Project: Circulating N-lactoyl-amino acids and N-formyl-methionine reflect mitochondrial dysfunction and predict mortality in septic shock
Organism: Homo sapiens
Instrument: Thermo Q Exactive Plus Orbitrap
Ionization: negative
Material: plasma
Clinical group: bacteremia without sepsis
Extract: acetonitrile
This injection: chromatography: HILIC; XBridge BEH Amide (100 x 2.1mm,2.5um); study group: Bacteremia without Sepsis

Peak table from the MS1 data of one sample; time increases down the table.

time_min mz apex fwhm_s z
6.79 957.175 1.2e5 11 -
6.79 919.229 9.0e4 8 -
6.79 105.047 7.1e4 5 -
6.79 223.082 7.1e4 54 -
6.79 175.025 4.8e4 29 -
6.79 224.971 4.6e4 6 -
6.81 627.138 2.1e5 20 1
6.81 93.010 1.3e5 11 -
6.81 152.047 7.6e4 42 -
6.81 141.022 6.5e4 9 -
6.81 141.011 6.4e4 7 -
6.81 114.936 4.1e4 20 -
6.81 207.051 3.4e4 28 -
6.81 281.249 3.0e4 37 -
6.81 189.004 2.4e4 8 -
6.83 91.030 2.4e5 41 -
6.83 307.078 1.3e5 6 -
6.83 130.087 8.4e4 30 -
6.83 219.014 6.9e4 8 -
6.83 90.028 5.5e4 5 -
6.83 291.038 5.4e4 8 -
6.83 120.057 4.3e4 311 -
6.83 150.002 3.7e4 11 -
6.83 645.108 2.8e4 6 -
6.83 96.977 2.3e4 11 -
6.85 305.063 4.0e5 6 -
6.85 145.540 7.7e4 6 -
6.85 158.993 4.6e4 8 -
6.85 493.077 3.5e4 9 -
6.85 213.078 2.8e4 232 -
6.87 92.035 6.2e5 4 -
6.87 665.085 1.5e5 19 1
6.87 272.071 9.7e4 14 -
6.87 115.004 6.3e4 56 -
6.87 141.012 5.5e4 31 -
6.87 941.209 3.9e4 11 -
6.87 979.156 3.5e4 11 -
6.87 215.994 2.4e4 235 -
6.87 227.202 2.3e4 189 -
6.89 636.084 1.8e5 19 1
6.89 224.073 1.0e5 6 -
6.89 280.043 5.6e4 8 -
6.89 289.068 3.6e4 6 -
6.91 433.015 1.8e5 29 -
6.91 290.922 1.3e5 12 -
6.91 205.035 1.2e5 28 -
6.91 157.062 3.1e4 41 -
6.91 207.015 3.0e4 18 -
6.91 352.025 2.9e4 25 -
6.91 128.072 2.3e4 11 -
6.91 279.233 2.2e4 13 -
6.93 111.009 2.8e5 8 -
6.93 91.030 2.5e5 8 -
6.93 143.916 1.5e5 66 -
6.93 126.017 9.6e4 288 -
6.93 209.030 5.7e4 31 -
6.93 157.994 4.1e4 39 -
6.93 159.030 3.1e4 346 -
6.93 142.041 2.4e4 15 -
6.93 131.071 2.2e4 7 -
6.93 149.055 2.2e4 157 -
6.93 105.019 2.0e4 10 -
6.95 290.912 7.7e4 13 -
6.95 103.004 5.6e4 109 -
6.95 141.023 5.2e4 17 -
6.95 725.020 5.1e4 27 -
6.95 411.033 5.1e4 12 -
6.95 190.031 2.0e4 8 -
6.97 335.047 6.3e5 41 -
6.97 196.976 1.4e5 10 -
6.97 687.069 9.7e4 23 -
6.97 519.039 2.6e4 22 -
6.97 541.024 2.6e4 10 -
6.97 201.088 2.2e4 18 -
6.99 133.014 6.0e5 60 1
6.99 357.029 3.5e5 50 1
6.99 351.021 1.7e5 53 -
6.99 439.032 1.3e5 52 1
6.99 649.120 9.9e4 22 1
6.99 360.105 9.9e4 5 -
6.99 116.072 9.6e4 176 -
6.99 658.067 8.2e4 25 -
6.99 671.102 6.0e4 20 -
6.99 515.018 5.0e4 32 -
6.99 172.025 4.1e4 21 -
6.99 693.084 2.7e4 26 -
6.99 248.023 2.3e4 23 -
6.99 144.916 2.2e4 24 -
7.01 227.087 4.6e4 219 -
7.01 680.050 4.3e4 24 -
7.01 702.032 3.2e4 22 -
7.01 291.158 3.1e4 6 -
7.01 374.006 2.4e4 20 -
7.01 139.051 2.3e4 11 -
7.03 190.036 6.5e5 25 1
7.03 336.051 7.0e4 38 -
7.03 291.120 3.6e4 10 -
7.03 185.949 2.3e4 17 -
7.03 696.019 2.3e4 22 -
7.03 92.043 2.2e4 37 -
7.03 255.060 2.2e4 66 -
7.03 166.062 1.9e4 163 -
7.05 344.013 9.3e4 23 -
7.05 122.025 7.5e4 261 -
7.05 703.038 6.7e4 24 -
7.05 709.051 5.8e4 23 -
7.05 191.010 5.3e4 10 -
7.05 344.023 5.1e4 17 -
7.05 307.152 3.3e4 8 -
7.05 158.912 3.0e4 240 -
7.05 78.973 2.5e4 23 -
7.05 191.031 2.5e4 17 -
7.05 538.017 2.5e4 11 -
7.05 100.010 2.2e4 100 -
7.07 346.000 3.6e5 23 -
7.07 147.030 1.5e5 18 -
7.07 344.017 1.4e5 22 -
7.07 261.072 8.2e4 25 -
7.07 99.926 5.2e4 74 -
7.07 473.007 3.7e4 26 -
7.07 313.172 3.5e4 6 -
7.07 389.061 3.2e4 22 -
7.07 366.995 2.5e4 31 -
7.07 153.030 2.3e4 10 -
7.07 715.065 2.2e4 11 -
7.07 724.013 2.0e4 13 -
7.09 119.035 6.5e5 22 -
7.09 103.040 5.5e5 489 -
7.09 88.988 3.2e5 33 -
7.09 185.076 4.9e4 111 -
7.09 145.014 4.8e4 53 -
7.09 293.997 2.1e4 15 -
7.09 219.051 2.0e4 16 -
7.09 104.928 2.0e4 19 -
7.11 116.928 2.7e5 18 -
7.11 320.062 8.1e4 5 -
7.11 166.014 5.0e4 29 -
7.11 143.035 3.2e4 156 -
7.11 553.089 2.8e4 14 -
7.11 236.988 2.2e4 16 -
7.11 226.976 2.2e4 9 -
7.13 91.030 2.5e5 280 -
7.13 294.994 7.5e4 18 -
7.13 240.007 6.0e4 21 -
7.13 126.905 4.4e4 211 -
7.13 537.009 3.9e4 49 -
7.13 388.977 3.9e4 35 -
7.13 86.001 3.8e4 21 -
7.13 731.034 3.7e4 22 -
7.13 530.992 3.5e4 35 -
7.13 160.025 3.4e4 22 -
7.13 276.972 2.4e4 45 -
7.13 575.071 2.2e4 16 -
7.15 111.009 4.9e5 20 1
7.15 117.016 8.8e4 49 -
7.15 349.088 6.1e4 6 -
7.15 158.989 5.9e4 79 -
7.15 102.056 3.7e4 138 -
7.15 163.025 3.6e4 64 -
7.15 200.945 3.3e4 71 -
7.15 237.871 2.1e4 33 -
7.17 373.003 1.7e5 66 -
7.17 343.978 1.4e5 18 -
7.17 448.989 7.7e4 42 -
7.17 300.004 7.1e4 19 -
7.17 191.029 6.7e4 20 -
7.17 521.035 4.4e4 41 -
7.17 103.920 2.9e4 26 -
7.17 590.005 2.8e4 31 -
7.17 747.006 2.8e4 27 -
7.17 238.870 2.4e4 36 -
7.17 737.048 2.2e4 12 -
7.17 131.071 2.2e4 439 -
7.19 195.051 1.8e5 120 -
7.19 174.041 1.7e5 37 1
7.19 260.998 1.4e5 47 -
7.19 191.108 3.0e4 26 -
7.19 434.018 2.8e4 28 -
7.19 753.021 2.0e4 30 -
7.19 132.057 2.0e4 23 -
7.21 296.038 2.2e5 21 1
7.21 203.067 1.6e5 30 -
7.21 455.007 1.0e5 66 -
7.21 131.035 7.2e4 425 -
7.21 112.040 6.3e4 66 -
7.21 165.019 5.1e4 370 -
7.21 273.891 4.6e4 46 -
7.21 160.061 3.4e4 46 -
7.21 340.000 2.6e4 43 -
7.23 147.030 1.5e5 166 -
7.23 146.046 1.4e5 120 -
7.23 253.032 4.9e4 35 -
7.23 300.991 4.3e4 40 -
7.23 151.984 4.2e4 23 -
7.23 242.985 3.9e4 252 -
7.23 240.871 3.3e4 27 -
7.23 240.001 3.1e4 39 -
7.23 103.022 2.2e4 302 -
7.23 74.007 2.0e4 25 -
7.23 221.060 1.9e4 11 -
7.26 120.012 1.8e5 28 -
7.26 234.872 1.9e4 45 -
7.28 135.030 2.1e5 128 -
7.28 175.072 5.1e4 65 -
7.28 118.942 3.7e4 80 -
7.28 144.030 2.2e4 144 -
7.30 132.030 4.3e5 128 1
7.30 82.954 4.3e4 66 -
7.30 240.015 2.8e4 28 -
7.32 270.943 5.3e4 57 -
7.32 247.985 2.0e4 53 -
7.34 141.023 2.8e4 9 -
7.34 199.969 2.1e4 41 -
7.36 165.040 6.5e4 177 -
7.38 107.045 1.3e5 81 -
7.38 384.950 4.1e4 51 -
7.38 145.050 3.5e4 107 -
7.38 288.950 2.5e4 56 -
7.38 78.919 2.5e4 68 -
7.41 145.062 2.0e5 78 -
7.41 344.958 7.4e4 58 -
7.41 104.036 6.9e4 77 -
7.41 352.946 3.2e4 52 -
7.41 318.922 2.9e4 57 -
7.41 310.935 2.2e4 46 -
7.43 154.062 6.3e5 69 1
7.43 204.971 2.0e5 61 -
7.43 286.917 4.9e4 43 -
7.43 220.887 4.3e4 66 -
7.43 236.919 3.7e4 56 -
7.43 328.027 3.4e4 33 -
7.43 141.012 2.7e4 14 -
7.45 116.960 4.4e4 112 -
7.45 470.982 3.4e4 66 -
7.49 131.046 5.9e4 44 -
7.49 118.051 4.5e4 85 -
7.51 164.978 4.2e4 71 -
7.51 198.962 2.3e4 93 -
7.54 196.983 7.8e4 235 -
7.54 188.939 3.0e4 54 -
7.54 141.022 2.7e4 14 -
7.54 302.891 2.3e4 58 -
7.54 476.989 2.1e4 38 -
7.54 427.018 2.0e4 42 -
7.54 358.975 1.9e4 55 -
7.56 182.032 3.9e5 105 -
7.56 411.043 5.1e4 124 -
7.56 368.919 4.0e4 56 -
7.56 127.051 2.6e4 167 -
7.56 215.033 2.0e4 77 -
7.58 286.974 1.0e5 59 -
7.58 201.136 9.6e4 13 -
7.58 114.980 8.2e4 215 -
7.58 154.012 3.0e4 87 -
7.58 365.988 2.0e4 50 -
7.60 158.970 4.2e4 116 -
7.62 246.981 3.0e5 106 -
7.62 142.996 7.6e4 108 -
7.62 180.952 4.6e4 112 -
7.62 182.013 3.2e4 62 -
7.67 118.969 2.1e4 54 -
7.69 220.945 1.7e5 63 -
7.69 182.989 6.1e4 111 -
7.69 368.976 3.8e4 47 -
7.69 360.989 3.5e4 59 -
7.69 426.961 3.4e4 57 -
7.69 141.012 2.6e4 35 -
7.69 176.984 2.5e4 49 -
7.69 319.027 2.0e4 66 -
7.71 263.012 1.3e5 116 -
7.71 204.913 6.0e4 65 -
7.73 328.984 1.1e5 63 -
7.75 181.009 5.7e5 288 -
7.75 162.960 2.7e4 74 -
7.75 183.035 2.6e4 92 -
7.78 183.016 6.0e4 94 -
7.84 112.015 2.7e4 308 -
7.86 167.021 7.5e4 100 -
7.89 100.986 2.3e5 320 -
7.89 116.972 4.8e4 58 -
7.89 278.986 3.9e4 69 -
7.89 410.987 3.9e4 57 -
7.89 446.964 2.8e4 25 -
7.91 302.948 8.4e4 58 -
7.91 364.961 6.5e4 45 -
7.91 310.902 6.3e4 39 -
7.91 345.015 6.2e4 56 -
7.91 139.026 4.6e4 101 -
7.91 256.961 3.3e4 82 -
7.91 462.938 2.2e4 38 -
7.93 262.955 1.6e5 114 -
7.93 380.935 4.8e4 44 -
7.93 144.975 4.4e4 156 -
7.95 387.026 2.7e4 63 -
7.95 159.066 2.2e4 95 -
7.99 187.120 6.9e4 10 -
7.99 96.978 3.0e4 110 -
8.01 136.033 6.7e5 95 -
8.01 128.010 2.1e4 194 -
8.06 278.000 4.1e4 96 -
8.08 255.108 5.3e5 16 1
8.08 195.086 1.8e5 16 -
8.08 277.089 1.3e5 15 -
8.08 337.111 9.8e4 15 -
8.08 213.086 7.0e4 37 -
8.08 375.066 6.3e4 15 -
8.08 359.093 4.8e4 14 -
8.08 419.114 4.7e4 14 -
8.08 178.059 3.1e4 14 -
8.08 211.060 2.7e4 13 -
8.08 353.085 2.6e4 15 -
8.08 451.201 2.4e4 9 -
8.08 105.019 2.4e4 114 -
8.08 327.176 2.3e4 8 -
8.08 457.070 2.2e4 8 -
8.08 435.088 2.1e4 6 -
8.10 369.198 6.0e4 13 -
8.10 174.102 4.3e4 14 -
8.10 197.994 4.0e4 92 -
8.10 156.078 3.9e4 15 -
8.10 198.991 3.7e4 89 -
8.10 487.177 2.8e4 14 -
8.10 347.216 2.4e4 8 -
8.10 171.075 2.2e4 26 -
8.10 120.017 2.1e4 94 -
8.10 235.079 2.1e4 11 -
8.12 293.063 1.3e5 16 -
8.12 271.081 1.0e5 18 -
8.12 305.048 9.2e4 33 -
8.12 189.124 3.3e4 11 -
8.12 391.040 2.9e4 19 -
8.12 231.063 2.2e4 20 -
8.12 509.159 1.9e4 13 -
8.14 192.088 2.3e4 111 -
8.14 540.088 1.9e4 10 -
8.18 341.192 6.3e4 11 -
8.18 203.057 2.8e4 18 -
8.18 178.072 2.5e4 204 -
8.18 283.068 2.1e4 16 -
8.18 136.936 2.0e4 87 -
8.20 159.114 3.3e5 10 1
8.20 185.091 1.3e5 16 -
8.20 313.186 7.5e4 15 -
8.20 229.080 4.1e4 18 -
8.20 333.079 3.1e4 11 -
8.20 325.161 2.1e4 18 -
8.20 178.984 1.9e4 48 -
8.20 241.118 1.9e4 28 -
8.22 319.063 5.0e5 18 1
8.22 227.101 2.5e5 27 -
8.22 265.057 8.3e4 16 -
8.22 267.094 6.3e4 18 -
8.22 313.089 5.1e4 15 -
8.22 347.060 4.5e4 16 -
8.22 146.095 4.0e4 14 -
8.22 95.980 4.0e4 228 -
8.22 197.093 3.4e4 94 -
8.22 397.044 3.4e4 73 -
8.22 309.105 3.1e4 18 -
8.22 243.075 3.0e4 21 -
8.22 299.170 3.0e4 16 -
8.22 331.100 2.8e4 16 -
8.22 349.097 2.6e4 19 -
8.22 241.086 2.5e4 23 -
8.22 333.066 2.3e4 20 -
8.22 361.111 2.2e4 16 -
8.24 349.039 2.0e4 18 -
8.29 228.105 2.4e4 25 -
8.31 184.994 2.7e4 69 -
8.31 201.027 2.2e4 82 -
8.33 433.025 3.4e4 97 -
8.33 221.031 3.3e4 87 -
8.33 193.035 2.0e4 85 -
8.35 147.947 2.4e4 295 -
8.37 156.944 4.2e4 95 -
8.37 426.961 2.0e4 38 -
8.43 234.921 4.2e4 81 -
8.46 233.924 5.7e4 74 -
8.50 232.925 3.4e5 87 -
8.52 292.946 9.7e4 81 -
8.52 172.966 2.9e4 66 -
8.54 384.951 2.1e4 31 -
8.56 368.976 1.9e4 38 -
8.58 213.002 2.0e4 94 -
8.60 172.950 3.4e4 102 -
8.63 173.129 2.4e4 10 -
8.65 286.911 8.7e4 37 1
8.73 116.929 6.7e5 41 -
8.73 605.895 2.0e4 11 -
8.75 162.049 2.3e4 151 -
8.80 191.056 2.2e4 342 -
8.80 547.994 2.0e4 58 -
8.84 237.091 3.4e4 151 -
8.88 247.094 2.6e4 47 -
8.88 191.031 2.3e4 93 -
8.90 191.011 6.2e4 31 -
8.90 114.936 3.9e4 146 -
8.90 680.050 2.8e4 83 -
8.92 504.011 4.3e4 67 -
8.94 658.068 3.7e4 70 -
